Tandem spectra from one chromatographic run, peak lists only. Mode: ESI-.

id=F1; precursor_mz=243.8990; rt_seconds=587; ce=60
Mass  height
50.198  0.03
56.391  0.04
61.987  1.00
85.986  0.04
89.548  0.04
92.339  0.04
92.344  0.07
101.374  0.04
109.820  0.05
225.505  0.04

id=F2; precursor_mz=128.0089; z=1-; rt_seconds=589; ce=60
Mass  height
58.856  0.98
59.996  0.93
61.222  1.00
68.544  0.89
69.020  0.88
87.700  0.96
90.444  0.91
95.398  0.97
107.485  0.97

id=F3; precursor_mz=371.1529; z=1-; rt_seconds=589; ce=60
Mass  height
55.026  0.05
59.903  0.05
76.043  0.05
79.956  0.11
99.924  1.00
115.919  0.10
116.927  0.96
128.885  0.05
178.018  0.06

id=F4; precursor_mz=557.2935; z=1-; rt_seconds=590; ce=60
Mass  height
58.995  0.04
62.083  0.04
99.924  0.44
100.932  0.18
115.919  1.00
116.920  0.05
210.962  0.04
223.130  0.05
422.226  0.04
441.286  0.05

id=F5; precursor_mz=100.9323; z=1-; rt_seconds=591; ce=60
Mass  height
99.924  1.00
100.924  0.10
100.932  0.05
100.959  0.02

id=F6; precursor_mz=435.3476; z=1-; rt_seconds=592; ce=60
Mass  height
61.704  0.41
63.871  0.34
85.656  0.45
92.345  1.00
209.954  0.46
210.353  0.42
266.343  0.45
420.578  0.45

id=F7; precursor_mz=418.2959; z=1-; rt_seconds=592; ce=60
Mass  height
51.922  0.33
74.517  0.41
90.226  0.39
92.340  1.00
183.665  0.41
253.190  0.46

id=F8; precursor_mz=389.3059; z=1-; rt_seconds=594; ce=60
Mass  height
56.575  0.27
70.588  0.26
81.931  0.28
92.339  0.37
92.344  1.00
97.220  0.29
97.741  0.25
265.811  0.30

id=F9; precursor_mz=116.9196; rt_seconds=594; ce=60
Mass  height
99.924  1.00
100.924  0.13

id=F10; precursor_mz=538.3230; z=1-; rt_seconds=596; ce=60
Mass  height
50.980  0.05
61.987  1.00
62.944  0.05
63.029  0.05
69.885  0.05
206.124  0.07
296.727  0.07
371.887  0.07

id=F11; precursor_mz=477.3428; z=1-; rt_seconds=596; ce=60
Mass  height
56.058  0.63
96.959  1.00
140.963  0.63
302.917  0.74
448.768  0.88

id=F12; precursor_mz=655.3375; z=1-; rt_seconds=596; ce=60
Mass  height
61.987  1.00
71.099  0.04
73.041  0.03
75.968  0.03
213.203  0.04

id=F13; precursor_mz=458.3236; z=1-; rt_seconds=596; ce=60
Mass  height
61.987  1.00
275.033  0.04
296.926  0.05
297.028  0.04
314.749  0.05
323.764  0.04
365.171  0.05
419.900  0.05

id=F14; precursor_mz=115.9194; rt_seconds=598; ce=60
Mass  height
99.924  1.00
100.924  0.05
115.919  0.14

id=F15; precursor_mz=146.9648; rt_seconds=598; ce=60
Mass  height
61.987  1.00

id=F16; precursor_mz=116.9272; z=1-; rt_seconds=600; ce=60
Mass  height
99.924  1.00
100.924  0.15
116.927  0.11

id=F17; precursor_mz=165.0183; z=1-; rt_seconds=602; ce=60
Mass  height
61.367  0.20
61.987  1.00
64.797  0.19
71.588  0.23
82.692  0.19
89.924  0.43
91.919  0.22
92.249  0.20
110.517  0.20

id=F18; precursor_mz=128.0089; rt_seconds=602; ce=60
Mass  height
53.057  0.81
62.948  0.78
104.849  0.88
117.079  1.00

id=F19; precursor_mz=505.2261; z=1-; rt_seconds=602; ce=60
Mass  height
60.982  0.07
71.903  0.07
99.924  1.00
115.919  0.08
116.927  0.62
140.958  0.08
279.013  0.09
303.316  0.08

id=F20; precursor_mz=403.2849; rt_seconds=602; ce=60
Mass  height
57.153  0.08
59.721  0.09
92.339  0.10
92.344  0.13
99.502  0.09
121.065  0.38
149.060  1.00
155.777  0.08
192.525  0.09
194.178  0.08

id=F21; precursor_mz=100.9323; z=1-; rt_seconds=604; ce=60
Mass  height
99.924  1.00
100.924  0.09
100.932  0.05
100.959  0.01

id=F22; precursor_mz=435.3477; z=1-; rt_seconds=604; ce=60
Mass  height
53.466  0.25
62.725  0.24
65.595  0.24
74.901  0.26
92.341  1.00
105.421  0.30
114.776  0.33
144.563  0.25
402.967  0.31

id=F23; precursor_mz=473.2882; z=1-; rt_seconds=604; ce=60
Mass  height
100.943  0.50
122.036  1.00
195.117  0.46
415.401  0.48

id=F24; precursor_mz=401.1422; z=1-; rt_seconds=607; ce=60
Mass  height
61.987  0.07
99.924  1.00
116.927  0.33
260.222  0.05
280.130  0.05
325.756  0.04

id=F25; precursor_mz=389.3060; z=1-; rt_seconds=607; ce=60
Mass  height
145.985  0.80
146.940  0.88
179.895  0.89
298.261  0.80
305.760  0.93
352.253  1.00

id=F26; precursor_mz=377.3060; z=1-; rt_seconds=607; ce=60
Mass  height
54.053  0.81
76.011  0.90
120.160  1.00
136.169  0.85

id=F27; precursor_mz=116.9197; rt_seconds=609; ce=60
Mass  height
99.924  1.00
100.924  0.14

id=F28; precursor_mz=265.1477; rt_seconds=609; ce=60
Mass  height
61.987  0.11
79.956  0.13
95.951  0.02
96.959  1.00
116.927  0.05
212.209  0.02
217.951  0.02
251.815  0.02

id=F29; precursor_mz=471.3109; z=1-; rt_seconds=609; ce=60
Mass  height
103.902  0.67
109.064  0.88
158.873  0.69
294.288  1.00
350.057  0.89
381.870  0.76
386.199  0.84

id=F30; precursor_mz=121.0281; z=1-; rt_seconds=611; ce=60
Mass  height
61.987  1.00
79.863  0.18
80.660  0.17
116.283  0.18
121.028  0.28

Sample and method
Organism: Rattus norvegicus
Instrument: Thermo Q Exactive Orbitrap
Run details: dose: 100 mg/kg body weight; time: 2 weeks; health: CCl4-induced liver fibrosis; material: feces; chromatography: Reversed phase; ACQUITY UPLC HSS T3 (100 x 2.1mm, 1.8um); treatment: 40% CCl4 + corn oil(Two times each week)
Title: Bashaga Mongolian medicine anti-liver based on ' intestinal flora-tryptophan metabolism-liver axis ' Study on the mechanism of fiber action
